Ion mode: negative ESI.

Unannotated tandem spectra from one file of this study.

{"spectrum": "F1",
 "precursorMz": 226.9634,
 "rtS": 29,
 "peak_list": [[226.964, 100]]}

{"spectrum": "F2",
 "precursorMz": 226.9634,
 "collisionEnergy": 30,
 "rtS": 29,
 "peak_list": [[102.986, 10], [114.986, 11], [130.981, 100], [158.975, 91]]}

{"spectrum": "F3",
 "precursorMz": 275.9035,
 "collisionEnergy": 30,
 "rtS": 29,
 "peak_list": [[72.407, 73], [96.859, 100]]}

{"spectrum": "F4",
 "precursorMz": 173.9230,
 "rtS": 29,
 "peak_list": [[171.929, 3], [173.923, 100]]}

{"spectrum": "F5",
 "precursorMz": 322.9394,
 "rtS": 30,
 "peak_list": [[171.929, 3], [173.923, 100], [174.923, 8], [322.939, 30]]}

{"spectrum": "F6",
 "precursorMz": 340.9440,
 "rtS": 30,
 "peak_list": [[171.929, 3], [173.923, 100], [174.923, 8], [322.939, 30], [324.938, 9], [340.944, 32]]}

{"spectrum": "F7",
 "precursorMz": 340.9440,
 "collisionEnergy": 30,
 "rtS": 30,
 "peak_list": [[158.975, 100], [272.955, 83]]}

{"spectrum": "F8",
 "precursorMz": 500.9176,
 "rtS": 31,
 "peak_list": [[500.918, 100]]}

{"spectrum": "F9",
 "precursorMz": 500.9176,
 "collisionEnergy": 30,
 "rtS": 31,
 "peak_list": [[72.551, 100], [96.864, 72], [272.958, 71]]}

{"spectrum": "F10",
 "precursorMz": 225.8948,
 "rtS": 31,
 "peak_list": [[171.929, 3], [173.923, 100], [174.923, 8], [225.895, 39]]}

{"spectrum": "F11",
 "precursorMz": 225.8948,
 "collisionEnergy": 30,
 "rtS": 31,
 "peak_list": [[96.858, 66], [122.891, 80], [123.899, 100], [141.910, 95]]}

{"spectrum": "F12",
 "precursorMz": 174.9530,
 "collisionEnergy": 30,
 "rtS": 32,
 "peak_list": [[96.863, 2], [118.963, 28], [146.958, 100], [174.953, 6]]}

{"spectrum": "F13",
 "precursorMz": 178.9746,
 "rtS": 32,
 "peak_list": [[178.975, 100]]}

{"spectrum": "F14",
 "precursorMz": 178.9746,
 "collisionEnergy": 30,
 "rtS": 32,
 "peak_list": [[90.995, 33], [134.985, 100], [178.975, 17]]}

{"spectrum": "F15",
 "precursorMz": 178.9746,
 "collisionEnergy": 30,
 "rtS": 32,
 "peak_list": [[90.995, 40], [134.985, 100], [178.975, 17]]}

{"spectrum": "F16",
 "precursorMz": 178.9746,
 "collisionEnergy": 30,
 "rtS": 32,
 "peak_list": [[90.995, 39], [134.985, 100], [150.951, 7], [178.974, 18]]}

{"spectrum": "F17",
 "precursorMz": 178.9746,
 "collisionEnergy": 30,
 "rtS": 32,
 "peak_list": [[90.995, 36], [134.985, 100], [178.974, 16]]}

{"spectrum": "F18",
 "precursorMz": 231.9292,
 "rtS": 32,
 "peak_list": [[231.929, 100]]}

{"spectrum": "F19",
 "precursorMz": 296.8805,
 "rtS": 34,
 "peak_list": [[296.881, 100]]}

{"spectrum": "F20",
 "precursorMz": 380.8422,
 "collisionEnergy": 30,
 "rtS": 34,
 "peak_list": [[72.248, 56], [96.859, 100], [128.956, 50]]}

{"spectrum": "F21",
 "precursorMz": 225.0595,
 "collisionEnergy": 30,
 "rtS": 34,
 "peak_list": [[89.022, 18], [96.861, 19], [179.053, 100]]}

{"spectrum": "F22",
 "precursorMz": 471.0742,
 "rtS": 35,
 "peak_list": [[143.032, 14], [147.027, 2], [161.042, 15], [165.038, 74], [166.040, 3], [471.075, 100]]}

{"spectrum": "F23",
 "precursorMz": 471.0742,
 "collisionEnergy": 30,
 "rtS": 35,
 "peak_list": [[128.957, 100], [341.106, 73]]}

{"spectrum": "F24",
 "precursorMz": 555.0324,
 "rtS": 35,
 "peak_list": [[143.032, 9], [225.060, 100], [226.062, 5], [471.075, 65], [472.076, 6], [473.075, 4], [555.033, 6]]}

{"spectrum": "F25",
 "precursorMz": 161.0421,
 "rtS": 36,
 "peak_list": [[128.032, 6], [131.032, 6], [132.027, 15], [135.027, 100], [136.030, 3], [143.032, 17], [146.043, 58], [147.027, 2], [147.046, 3], [149.042, 9], [161.042, 18]]}

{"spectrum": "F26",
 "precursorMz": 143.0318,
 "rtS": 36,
 "peak_list": [[128.032, 6], [131.032, 6], [132.027, 15], [135.027, 100], [136.030, 3], [143.032, 17]]}

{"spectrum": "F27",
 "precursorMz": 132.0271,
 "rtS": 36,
 "peak_list": [[128.032, 40], [132.027, 100]]}

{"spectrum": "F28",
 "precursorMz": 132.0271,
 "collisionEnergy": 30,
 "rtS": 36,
 "peak_list": [[71.011, 15], [88.038, 100], [96.861, 12], [115.000, 24], [132.027, 20]]}

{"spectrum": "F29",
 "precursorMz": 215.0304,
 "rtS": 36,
 "peak_list": [[128.032, 2], [131.032, 2], [132.027, 6], [135.027, 50], [146.043, 23], [149.042, 4], [161.042, 6], [165.038, 69], [166.040, 3], [179.053, 76], [180.056, 3], [191.054, 51], [192.056, 2], [195.049, 100], [196.051, 4], [215.030, 5]]}

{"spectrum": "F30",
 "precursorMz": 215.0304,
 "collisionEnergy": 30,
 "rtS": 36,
 "peak_list": [[72.241, 89], [96.857, 100], [96.864, 78]]}

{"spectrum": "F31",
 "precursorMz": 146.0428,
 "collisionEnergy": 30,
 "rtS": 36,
 "peak_list": [[102.053, 100], [128.032, 42], [146.043, 13]]}

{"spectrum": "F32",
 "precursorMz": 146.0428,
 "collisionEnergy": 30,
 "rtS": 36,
 "peak_list": [[96.862, 6], [102.053, 100], [128.032, 44], [146.043, 17]]}

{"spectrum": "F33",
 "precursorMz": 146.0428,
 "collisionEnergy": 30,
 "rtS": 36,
 "peak_list": [[102.053, 100], [128.032, 41], [146.043, 17]]}

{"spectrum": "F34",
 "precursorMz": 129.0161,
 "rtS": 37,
 "peak_list": [[125.021, 9], [129.016, 100]]}

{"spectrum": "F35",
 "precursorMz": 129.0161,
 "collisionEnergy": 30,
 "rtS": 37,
 "peak_list": [[57.032, 46], [67.017, 100], [96.861, 51]]}

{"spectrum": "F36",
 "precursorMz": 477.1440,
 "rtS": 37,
 "peak_list": [[135.027, 10], [165.038, 13], [191.054, 10], [195.049, 19], [341.107, 29], [342.110, 3], [377.085, 5], [387.113, 100], [388.116, 13], [389.116, 2], [477.145, 7]]}

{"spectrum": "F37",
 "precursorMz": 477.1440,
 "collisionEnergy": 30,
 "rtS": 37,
 "peak_list": [[135.027, 100]]}

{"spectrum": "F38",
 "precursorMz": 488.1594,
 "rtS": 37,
 "peak_list": [[131.032, 2], [132.027, 5], [135.027, 50], [161.042, 6], [165.038, 69], [166.040, 3], [191.054, 51], [192.056, 2], [195.049, 100], [196.051, 4], [237.059, 6], [262.055, 3], [267.070, 5], [377.085, 26], [378.087, 3], [379.082, 6], [383.083, 2], [404.100, 3], [474.141, 3], [477.145, 37], [478.147, 5], [488.159, 10]]}

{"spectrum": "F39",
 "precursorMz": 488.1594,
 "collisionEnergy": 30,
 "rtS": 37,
 "peak_list": [[102.053, 14], [128.032, 13], [146.043, 100]]}

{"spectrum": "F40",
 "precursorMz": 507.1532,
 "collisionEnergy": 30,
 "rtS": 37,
 "peak_list": [[72.318, 39], [96.859, 54], [165.037, 100]]}

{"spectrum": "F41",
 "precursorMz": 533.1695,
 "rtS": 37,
 "peak_list": [[135.027, 10], [165.038, 13], [191.054, 10], [195.049, 19], [341.107, 29], [342.110, 3], [377.085, 5], [387.113, 100], [388.116, 13], [389.116, 2], [477.145, 7], [507.154, 2], [533.169, 4]]}

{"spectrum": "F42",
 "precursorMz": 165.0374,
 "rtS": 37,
 "peak_list": [[128.032, 3], [131.032, 3], [132.027, 9], [135.027, 73], [136.030, 2], [146.043, 34], [147.046, 2], [149.042, 6], [161.042, 9], [165.038, 100]]}

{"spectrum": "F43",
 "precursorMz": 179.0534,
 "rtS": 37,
 "peak_list": [[128.032, 3], [131.032, 3], [132.027, 8], [135.027, 53], [143.032, 9], [146.043, 31], [149.042, 5], [161.042, 8], [165.038, 91], [179.053, 100]]}

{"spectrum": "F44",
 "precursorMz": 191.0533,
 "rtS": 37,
 "peak_list": [[131.032, 3], [132.027, 7], [135.027, 73], [161.042, 9], [165.038, 100], [166.040, 4], [191.053, 75]]}

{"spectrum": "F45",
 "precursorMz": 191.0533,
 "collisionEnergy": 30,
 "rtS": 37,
 "peak_list": [[57.032, 3], [85.027, 25], [87.006, 27], [111.006, 100], [129.016, 5], [154.995, 2], [173.005, 4], [191.053, 22]]}

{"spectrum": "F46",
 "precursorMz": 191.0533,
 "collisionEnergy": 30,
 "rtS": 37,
 "peak_list": [[57.032, 2], [59.011, 2], [67.016, 1], [71.011, 2], [72.990, 3], [73.027, 4], [83.011, 1], [85.027, 27], [87.006, 6], [93.032, 3], [96.860, 1], [99.006, 1], [101.021, 1], [109.026, 1], [111.006, 31], [111.042, 1], [112.985, 1], [117.016, 4], [127.037, 3], [129.016, 3], [154.996, 5], [171.027, 1], [173.006, 6], [173.042, 1], [191.053, 100]]}

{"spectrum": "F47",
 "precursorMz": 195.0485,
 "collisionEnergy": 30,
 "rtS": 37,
 "peak_list": [[57.033, 3], [59.012, 16], [71.011, 13], [72.991, 4], [75.006, 90], [78.956, 3], [85.027, 11], [87.006, 12], [89.022, 10], [96.967, 15], [99.006, 12], [101.022, 3], [111.006, 7], [129.016, 55], [141.016, 7], [159.027, 17], [177.036, 8], [195.048, 100]]}

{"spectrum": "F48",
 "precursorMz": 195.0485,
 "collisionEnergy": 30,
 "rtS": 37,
 "peak_list": [[57.033, 7], [59.011, 19], [71.011, 13], [72.991, 8], [75.006, 98], [85.027, 14], [87.006, 13], [89.022, 10], [99.006, 12], [111.006, 9], [129.016, 59], [141.016, 7], [159.027, 22], [177.037, 7], [195.048, 100]]}

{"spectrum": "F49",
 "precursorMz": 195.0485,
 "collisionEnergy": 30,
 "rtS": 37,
 "peak_list": [[59.012, 15], [71.012, 10], [75.006, 78], [85.027, 8], [87.006, 14], [89.022, 8], [96.862, 12], [96.957, 8], [96.967, 19], [99.006, 13], [111.006, 6], [129.016, 56], [159.027, 17], [177.037, 8], [195.048, 100]]}

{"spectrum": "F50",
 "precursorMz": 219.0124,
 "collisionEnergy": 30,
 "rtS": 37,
 "peak_list": [[71.011, 83], [99.006, 100]]}

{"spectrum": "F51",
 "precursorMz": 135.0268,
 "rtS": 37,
 "peak_list": [[128.032, 5], [131.032, 4], [132.027, 12], [135.027, 100]]}
